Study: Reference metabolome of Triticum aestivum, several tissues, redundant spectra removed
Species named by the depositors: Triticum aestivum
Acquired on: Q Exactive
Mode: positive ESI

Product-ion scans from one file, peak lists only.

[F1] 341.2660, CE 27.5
m=55.0545;h=3
m=57.9031;h=2
m=67.0543;h=4
m=69.0333;h=2
m=69.0700;h=4
m=81.0699;h=5
m=83.0856;h=3
m=85.0283;h=4
m=85.0545;h=2
m=95.0852;h=4
m=112.0388;h=2
m=123.1163;h=2
m=341.2650;h=100

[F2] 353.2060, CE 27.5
m=72.0442;h=11
m=72.0885;h=6
m=81.0697;h=11
m=93.0699;h=6
m=313.1846;h=8
m=331.6764;h=7
m=353.2055;h=100

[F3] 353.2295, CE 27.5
m=76.1026;h=2
m=81.0696;h=3
m=82.9208;h=2
m=92.1091;h=2
m=109.0645;h=3
m=111.0795;h=2
m=127.0746;h=2
m=206.7961;h=2
m=317.2095;h=3
m=353.2293;h=100

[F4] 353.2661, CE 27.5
m=67.0542;h=2
m=81.0699;h=2
m=83.0850;h=1
m=95.0857;h=2
m=100.0712;h=1
m=177.8447;h=1
m=353.2660;h=100

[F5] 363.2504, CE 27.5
m=56.9649;h=1
m=63.9356;h=1
m=81.0695;h=1
m=86.0599;h=1
m=98.9754;h=1
m=133.1019;h=1
m=233.2001;h=1
m=363.2498;h=100

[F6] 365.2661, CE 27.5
m=92.1022;h=4
m=95.0856;h=2
m=115.9119;h=3
m=304.0058;h=3
m=365.2660;h=100

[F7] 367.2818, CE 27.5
m=50.9799;h=3
m=70.8772;h=3
m=93.9139;h=3
m=95.0853;h=4
m=107.0206;h=3
m=243.2185;h=3
m=367.2816;h=100

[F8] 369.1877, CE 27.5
m=58.0653;h=5
m=59.0732;h=5
m=118.0860;h=100

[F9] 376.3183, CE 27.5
m=53.9074;h=1
m=57.0700;h=1
m=69.9583;h=1
m=71.0857;h=1
m=85.1009;h=1
m=88.0756;h=2
m=89.0592;h=1
m=257.8509;h=1
m=313.3296;h=1
m=376.3179;h=100

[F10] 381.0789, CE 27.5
m=53.0554;h=3
m=118.0862;h=6
m=140.9701;h=5
m=381.0787;h=100

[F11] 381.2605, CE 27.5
m=72.0806;h=9
m=92.1087;h=5
m=145.0513;h=5
m=381.2596;h=100

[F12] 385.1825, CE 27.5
m=58.0653;h=5
m=59.0732;h=6
m=118.0861;h=100

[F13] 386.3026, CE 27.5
m=55.0542;h=2
m=59.0553;h=2
m=71.0852;h=2
m=77.0067;h=2
m=198.8058;h=2
m=207.8016;h=2
m=386.3026;h=100

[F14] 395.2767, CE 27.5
m=67.0542;h=1
m=67.0896;h=1
m=69.0699;h=1
m=81.0698;h=1
m=92.1026;h=2
m=107.8851;h=1
m=303.2331;h=1
m=395.2761;h=100

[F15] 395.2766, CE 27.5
m=72.0440;h=3
m=81.0699;h=4
m=91.0529;h=3
m=95.0850;h=4
m=123.0805;h=5
m=173.9669;h=4
m=200.1497;h=3
m=251.2849;h=4
m=395.2766;h=100

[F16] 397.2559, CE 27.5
m=144.9905;h=2
m=380.8762;h=2
m=387.2627;h=2
m=397.2552;h=100

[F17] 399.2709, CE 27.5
m=92.1089;h=5
m=104.9125;h=4
m=105.0634;h=5
m=219.7754;h=5
m=233.7981;h=5
m=247.1907;h=5
m=399.2700;h=100

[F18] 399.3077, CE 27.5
m=190.8657;h=1
m=307.1302;h=1
m=325.1023;h=1
m=399.3074;h=100

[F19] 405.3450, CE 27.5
m=54.5902;h=1
m=84.4897;h=2
m=121.1013;h=2
m=140.9048;h=2
m=153.2128;h=2
m=405.3448;h=100

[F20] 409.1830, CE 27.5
m=69.0337;h=1
m=69.0696;h=1
m=70.0651;h=2
m=84.0444;h=1
m=84.0806;h=1
m=86.0963;h=1
m=91.0542;h=1
m=105.0696;h=1
m=109.0643;h=1
m=125.0953;h=1
m=133.1009;h=1
m=409.1825;h=100

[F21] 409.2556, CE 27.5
m=62.0414;h=1
m=81.0695;h=1
m=85.6296;h=1
m=150.4471;h=1
m=244.3704;h=1
m=409.2551;h=100

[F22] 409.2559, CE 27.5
m=67.0544;h=1
m=81.0700;h=2
m=92.1090;h=3
m=95.0858;h=1
m=133.1002;h=1
m=241.0785;h=1
m=409.2553;h=100

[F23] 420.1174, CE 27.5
m=56.9650;h=8
m=98.9751;h=15
m=107.0492;h=20
m=116.9859;h=11
m=128.9853;h=3
m=134.9965;h=8
m=140.0684;h=4
m=146.9961;h=7
m=151.0390;h=4
m=152.9858;h=4
m=158.9962;h=4
m=161.0121;h=4
m=164.0233;h=8
m=170.9964;h=4
m=177.0072;h=13
m=189.0073;h=4
m=219.0174;h=26
m=237.0278;h=63
m=255.0381;h=3
m=303.0750;h=17
m=321.0851;h=60
m=420.1191;h=100

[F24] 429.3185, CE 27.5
m=69.0699;h=1
m=81.0696;h=1
m=95.0853;h=1
m=107.0855;h=1
m=123.1165;h=1
m=429.3178;h=100

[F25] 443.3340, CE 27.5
m=109.1006;h=1
m=443.3336;h=100

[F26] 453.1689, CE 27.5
m=56.9650;h=9
m=90.0301;h=11
m=91.0538;h=9
m=109.1012;h=12
m=453.1697;h=100

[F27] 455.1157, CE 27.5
m=112.8955;h=35
m=271.3399;h=2
m=276.8809;h=1
m=455.1153;h=100

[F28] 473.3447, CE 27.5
m=51.0761;h=1
m=57.0701;h=1
m=65.0056;h=1
m=67.0543;h=1
m=69.0698;h=1
m=81.0698;h=1
m=92.1027;h=2
m=93.0697;h=1
m=105.0696;h=1
m=107.0845;h=1
m=109.1012;h=1
m=134.9825;h=1
m=433.3839;h=1
m=473.3440;h=100

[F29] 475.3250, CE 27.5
m=457.3149;h=1
m=475.3247;h=100

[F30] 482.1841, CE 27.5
m=74.0963;h=21
m=140.0680;h=100
